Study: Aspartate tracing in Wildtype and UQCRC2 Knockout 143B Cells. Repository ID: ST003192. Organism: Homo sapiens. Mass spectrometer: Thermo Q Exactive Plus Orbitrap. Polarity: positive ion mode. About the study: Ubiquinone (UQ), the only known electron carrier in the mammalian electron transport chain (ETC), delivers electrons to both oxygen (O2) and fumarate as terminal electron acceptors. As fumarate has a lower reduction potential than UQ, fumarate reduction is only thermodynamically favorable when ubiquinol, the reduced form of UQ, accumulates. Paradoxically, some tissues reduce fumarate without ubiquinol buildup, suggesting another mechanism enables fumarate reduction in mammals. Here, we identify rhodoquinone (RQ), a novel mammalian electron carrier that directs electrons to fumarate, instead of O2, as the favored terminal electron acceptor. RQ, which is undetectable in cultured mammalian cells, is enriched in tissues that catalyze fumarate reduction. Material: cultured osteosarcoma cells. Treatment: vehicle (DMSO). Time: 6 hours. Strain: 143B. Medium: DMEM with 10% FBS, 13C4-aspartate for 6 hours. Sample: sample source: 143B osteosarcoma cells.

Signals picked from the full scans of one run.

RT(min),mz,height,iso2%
6.68,144.982,1.2e6,-
6.68,271.143,7.3e5,-
6.68,224.128,4.2e5,-
6.78,117.074,1.6e6,-
6.83,136.076,8.6e5,-
6.87,74.097,9.3e6,-
6.87,130.159,2.6e6,-
6.90,116.071,4.0e7,1
6.90,136.076,3.6e6,-
6.90,70.066,2.9e6,3
6.90,165.055,2.8e6,-
6.90,119.081,8.6e5,-
6.97,119.049,1.6e6,-
6.99,171.149,8.4e6,-
6.99,100.112,1.9e6,-
6.99,170.092,1.6e6,-
6.99,88.022,7.0e5,-
6.99,226.045,4.5e5,-
7.02,234.077,2.9e6,-
7.02,130.159,2.6e6,-
7.02,250.051,2.2e6,-
7.02,91.055,1.4e6,-
7.02,95.049,6.2e5,-
7.04,182.081,1.5e7,1
7.04,74.097,9.5e6,-
7.04,136.076,6.8e6,-
7.04,147.044,1.5e6,-
7.04,118.065,7.3e5,-
7.04,95.061,4.2e5,-
7.07,165.055,5.1e6,-
7.07,123.044,2.7e6,-
7.07,79.022,1.6e6,-
7.09,74.097,9.7e6,-
7.09,88.076,9.5e6,-
7.09,130.159,2.7e6,-
7.09,122.081,2.0e6,-
7.09,128.071,6.1e5,-
7.12,104.071,7.7e5,-
7.14,100.112,1.9e6,-
7.14,123.041,7.2e5,-
7.19,162.112,1.6e7,1
7.19,160.133,4.5e5,-
7.24,146.117,2.3e6,-
7.24,75.100,5.0e5,-
7.26,198.089,5.2e5,-
7.28,123.040,8.7e5,-
7.28,175.108,4.8e5,-
7.31,131.086,7.6e5,-
7.36,215.154,6.1e5,-
7.36,157.079,2.9e5,-
7.38,123.040,9.9e5,15
7.38,173.092,6.1e5,-
7.38,156.991,2.9e5,-
7.41,166.053,8.0e5,4
7.45,123.055,2.7e6,-
7.48,74.097,9.1e6,-
7.50,88.076,9.1e6,-
7.50,100.112,1.9e6,-
7.60,158.154,6.3e5,-
7.60,247.057,2.9e5,-
7.62,74.097,9.2e6,-
7.65,215.154,8.4e5,-
7.72,88.076,9.6e6,-
7.77,205.068,6.9e5,-
7.82,130.159,2.6e6,-
7.82,123.040,8.7e5,-
7.87,123.055,2.9e6,-
7.89,88.076,9.2e6,-
7.89,104.107,5.0e5,-
7.99,102.055,2.2e6,-
7.99,100.112,1.5e6,-
8.01,106.086,5.9e5,-
8.01,491.179,3.4e5,-
8.04,123.055,2.4e6,-
8.04,440.060,3.2e5,-
8.06,258.091,8.8e5,-
8.06,269.595,5.4e5,-
8.06,258.156,4.8e5,-
8.06,258.140,3.0e5,-
8.08,102.055,4.7e6,-
8.08,280.092,4.7e6,-
8.08,296.066,1.6e6,8
8.08,251.123,5.0e5,-
8.08,408.630,3.0e5,-
8.11,336.087,5.3e6,4
8.11,258.121,2.6e6,-
8.11,98.984,2.1e6,-
8.11,362.083,1.9e6,-
8.11,469.197,1.0e6,-
8.11,397.646,9.4e5,-
8.11,258.132,9.0e5,-
8.11,537.195,7.3e5,-
8.11,526.197,5.6e5,-
8.11,361.087,5.1e5,-
8.13,515.212,4.9e6,-
8.13,262.102,8.2e5,-
8.13,399.137,4.5e5,-
8.16,258.110,5.6e8,1
8.16,104.107,2.1e7,-
8.16,120.066,1.7e7,1
8.16,74.061,5.4e6,-
8.16,184.073,4.7e6,-
8.16,259.107,1.9e6,-
8.16,269.094,1.8e6,-
8.16,125.000,1.6e6,-
8.16,284.106,1.5e6,-
8.16,283.110,3.6e5,-
8.16,166.062,3.0e5,-
8.18,405.209,3.4e5,-
8.18,240.099,3.0e5,-
8.23,257.976,4.2e5,-
8.25,156.077,3.6e6,-
8.25,90.055,2.5e6,-
8.25,110.071,1.4e6,-
8.25,130.050,9.0e5,-
8.25,258.067,4.5e5,-
8.27,129.066,1.7e6,-
8.27,84.045,7.5e5,-
8.27,83.061,4.5e5,-
8.30,132.066,6.1e6,-
8.30,86.060,6.9e5,-
8.32,132.077,4.8e7,-
8.32,123.055,3.0e6,-
8.32,79.022,1.1e6,-
8.32,309.129,8.6e5,-
8.32,133.074,5.5e5,-
8.32,248.035,5.1e5,-
8.35,170.058,9.1e6,-
8.35,88.076,7.6e6,-
8.35,129.066,2.4e6,-
8.35,72.081,6.8e5,-
8.35,83.061,5.9e5,-
8.35,114.066,4.1e5,-
8.35,343.164,3.7e5,-
8.35,230.096,3.3e5,-
8.37,664.115,3.7e6,6
8.37,110.071,1.8e6,-
8.37,348.070,7.2e5,-
8.37,332.561,4.6e5,-
8.39,130.050,1.6e8,-
8.44,148.080,1.2e7,-
8.44,74.097,9.3e6,-
8.44,130.045,1.3e6,-
8.44,147.092,2.9e5,-
8.47,171.149,8.3e6,-
8.47,169.058,3.2e6,-
8.47,110.071,2.3e6,-
8.47,147.070,1.9e6,-
8.47,147.071,1.7e6,-
8.47,130.044,1.7e6,-
8.47,149.080,1.7e6,-
8.47,147.082,1.2e6,-
8.47,315.114,9.4e5,14
8.47,151.048,7.2e5,-
8.47,130.056,6.4e5,-
8.47,147.084,6.3e5,-
8.47,185.032,5.1e5,-
8.47,130.040,4.1e5,-
8.47,147.064,4.1e5,-
8.47,130.034,3.5e5,-
8.47,349.064,3.3e5,-
8.47,147.058,3.2e5,-
8.47,337.096,3.0e5,-
8.49,152.032,5.4e5,-
8.49,147.094,3.7e5,-
8.49,79.042,3.6e5,-
8.49,112.039,2.9e5,-
8.51,84.045,5.4e7,-
8.51,130.045,1.9e6,-
8.51,130.054,1.5e6,-
8.51,130.043,6.6e5,-
8.51,85.029,4.7e5,-
8.54,148.073,2.0e6,-
8.54,171.076,1.4e6,-
8.56,147.076,2.4e8,-
8.56,130.050,2.4e8,1
8.56,84.045,5.5e7,-
8.56,101.071,5.6e6,-
8.56,131.047,8.2e5,-
8.56,110.027,5.4e5,-
8.56,358.164,3.2e5,-
8.56,294.060,3.1e5,-
8.59,156.077,6.0e6,-
8.59,110.071,2.5e6,-
8.59,80.050,5.4e5,-
8.59,365.105,4.5e5,-
8.59,293.145,3.0e5,-
8.63,88.076,9.1e6,-
8.63,118.086,1.1e6,-
8.63,361.182,4.9e5,-
8.68,126.022,6.0e6,5
8.68,98.984,1.5e6,-
8.70,74.097,9.8e6,-
8.70,190.071,2.4e6,-
8.70,330.072,1.1e6,-
8.70,172.060,8.4e5,-
8.70,346.046,3.0e5,-
8.75,399.144,3.3e6,3
8.75,90.055,9.4e5,-
8.75,416.373,3.9e5,-
8.75,250.093,3.6e5,-
8.78,308.091,3.4e7,4
8.78,179.048,1.1e6,-
8.78,311.101,6.9e5,-
8.78,233.059,5.3e5,-
8.78,89.079,4.6e5,-
8.80,118.086,1.4e6,-
8.80,79.022,9.4e5,-
8.80,491.156,8.7e5,-
8.80,513.139,3.4e5,-
8.82,86.097,3.1e6,-
8.85,102.055,1.5e6,-
8.85,184.091,1.1e6,-
8.85,184.096,7.6e5,-
8.85,119.086,5.7e5,-
8.87,98.984,3.5e6,-
8.87,184.102,7.0e5,-
8.89,166.062,5.5e5,-
8.89,396.164,3.0e5,-
8.92,184.073,8.3e8,1
8.92,367.139,9.8e7,2
8.92,427.105,1.8e6,-
8.92,157.079,6.0e5,-
8.92,578.226,3.5e5,-
8.92,582.209,3.1e5,-
8.94,125.000,6.2e6,-
8.94,86.097,4.2e6,-
8.94,185.070,2.7e6,-
8.94,550.205,2.4e6,-
8.94,104.107,2.0e6,-
8.94,339.107,3.7e5,-
8.94,216.063,2.9e5,-
8.97,184.080,4.1e6,-
8.97,184.051,1.2e6,-
8.97,184.089,9.5e5,-
8.97,378.124,4.2e5,-
8.97,148.066,3.4e5,-
8.97,156.042,3.2e5,-
8.97,140.011,3.1e5,-
8.99,98.985,3.6e6,-
8.99,184.054,9.1e5,-
8.99,131.034,3.4e5,-
9.01,106.050,6.6e5,-
9.01,183.994,5.9e5,-
9.04,148.060,6.5e7,1
9.04,130.050,2.6e7,1
9.04,84.045,1.5e7,3
9.04,102.055,5.4e6,3
9.04,184.067,3.9e6,-
9.04,151.070,2.1e6,-
9.04,184.060,1.2e6,-
9.04,133.060,7.4e5,-
9.04,389.121,5.1e5,-
9.06,74.097,7.7e6,-
9.06,395.161,1.8e6,-
9.06,134.044,5.4e5,-
9.08,206.055,1.9e6,-
9.08,222.029,6.3e5,-
9.08,353.095,3.9e5,-
9.11,88.076,8.5e6,-
9.11,159.076,5.7e6,-
9.11,262.050,5.0e6,-
9.11,130.159,2.6e6,-
9.11,317.082,3.2e5,-
9.13,176.103,4.6e6,-
9.13,113.071,6.3e5,-
9.16,162.076,4.2e5,-
9.18,156.077,4.4e6,-
9.18,113.108,1.6e6,-
9.20,102.055,1.3e6,-
9.20,118.086,1.2e6,-
9.20,88.040,8.9e5,-
9.20,428.036,3.7e5,-
9.23,74.097,9.9e6,-
9.23,134.045,3.3e6,2
9.23,130.159,2.8e6,-
9.23,138.058,1.1e6,-
9.23,116.034,4.2e5,-
9.23,91.050,3.0e5,-
9.30,423.078,5.1e5,-
9.30,132.077,3.2e5,-
9.30,114.066,3.1e5,-
9.32,212.043,8.0e6,1
9.32,118.086,1.1e6,-
9.32,245.113,1.0e6,-
9.35,608.088,9.8e5,6
9.35,138.055,5.3e5,-
9.35,216.014,3.1e5,-
9.37,113.108,1.6e6,-
9.37,123.040,8.8e5,-
9.37,204.087,7.8e5,-
9.44,118.086,1.1e6,-
9.47,88.076,9.9e6,-
9.47,123.055,3.1e6,-
9.47,100.112,2.0e6,-
9.47,276.119,3.9e5,-
9.49,277.139,8.6e5,-
9.52,88.076,9.3e6,-
9.52,231.097,3.8e5,-
9.54,74.097,9.9e6,-
9.54,171.149,8.2e6,-
9.54,110.072,1.3e6,-
9.57,123.040,1.3e6,15
9.59,250.051,4.6e5,-
9.59,157.080,3.9e5,-
9.61,215.154,7.8e5,-
9.61,234.077,5.4e5,-
9.61,330.073,4.8e5,-
9.61,82.014,3.5e5,-
9.66,74.097,9.9e6,-
9.69,88.076,9.9e6,-
9.71,171.149,8.1e6,-
9.74,123.055,3.4e6,-
9.76,414.884,2.9e5,-
9.78,130.159,2.8e6,-
9.78,146.980,5.2e5,-
9.83,215.154,4.2e5,-
9.86,223.075,2.8e6,5
9.86,416.860,6.0e5,-
9.86,336.894,3.3e5,-
9.88,144.982,1.2e6,-
9.88,88.022,8.3e5,-
9.90,74.097,8.9e6,-
9.90,113.108,1.6e6,-
9.93,104.107,6.8e5,-
9.98,171.149,8.2e6,-
10.00,74.097,9.9e6,-
10.03,130.050,1.9e6,-
10.05,113.108,1.5e6,-
10.07,130.159,2.7e6,-
10.10,123.055,3.5e6,-
10.12,171.149,8.1e6,-
10.15,508.003,7.3e5,-
10.17,123.055,3.5e6,-
10.24,74.097,9.9e6,-
10.24,186.016,8.0e5,-
10.24,88.040,3.2e5,-
10.34,104.107,3.0e6,-
10.34,405.009,7.0e5,-
10.34,291.130,3.4e5,-
10.44,74.097,9.9e6,-
10.44,118.086,1.1e6,-
10.44,265.111,8.2e5,6
10.46,88.076,1.1e7,-
10.46,123.055,3.6e6,-
10.46,130.159,2.9e6,-
10.46,122.071,3.9e5,-
10.49,242.642,7.4e5,-
10.53,144.982,1.3e6,-
10.56,88.076,1.0e7,-
10.58,305.098,8.6e5,-
10.58,350.155,3.6e5,-
10.63,277.103,9.7e5,-
10.70,144.982,1.4e6,-
10.70,203.150,3.8e5,-
10.73,131.086,8.2e5,-
10.83,74.097,1.1e7,-
10.83,147.076,8.6e5,-
10.90,203.007,4.7e5,-
10.95,74.097,1.1e7,-
10.95,171.149,8.4e6,-
10.95,144.982,1.5e6,-
10.95,90.092,7.0e5,-
10.97,613.159,2.4e6,9
10.97,88.022,6.7e5,-
11.00,131.086,8.6e5,-
11.02,88.076,1.1e7,-
11.07,215.154,4.3e5,-
11.07,157.079,2.9e5,-
11.09,146.980,7.1e5,-
11.17,249.071,4.7e5,-
11.21,74.097,1.1e7,-
11.21,130.159,3.0e6,-
11.21,118.086,1.2e6,-
11.29,123.055,3.8e6,-
11.29,100.112,2.2e6,-
11.36,189.160,4.0e5,-
11.48,130.159,3.0e6,-
11.65,100.112,2.1e6,-
11.65,116.071,4.6e5,-
11.65,133.097,3.7e5,-
11.68,74.097,1.1e7,-
11.68,144.982,1.3e6,-
11.68,215.154,3.2e5,-
11.77,123.040,1.2e6,-
11.87,161.128,3.0e5,-
11.94,74.097,1.1e7,-
11.94,90.092,7.3e5,-
11.97,88.076,1.1e7,-
11.97,123.055,4.0e6,-
11.97,130.159,3.0e6,-
12.02,215.154,3.6e5,-
12.09,171.149,8.2e6,-
12.11,113.108,1.9e6,-
12.14,74.097,1.1e7,-
12.23,74.097,1.1e7,-
12.23,123.055,4.0e6,-
12.23,130.159,3.1e6,-
12.38,123.040,1.3e6,-
12.57,84.081,7.9e5,-
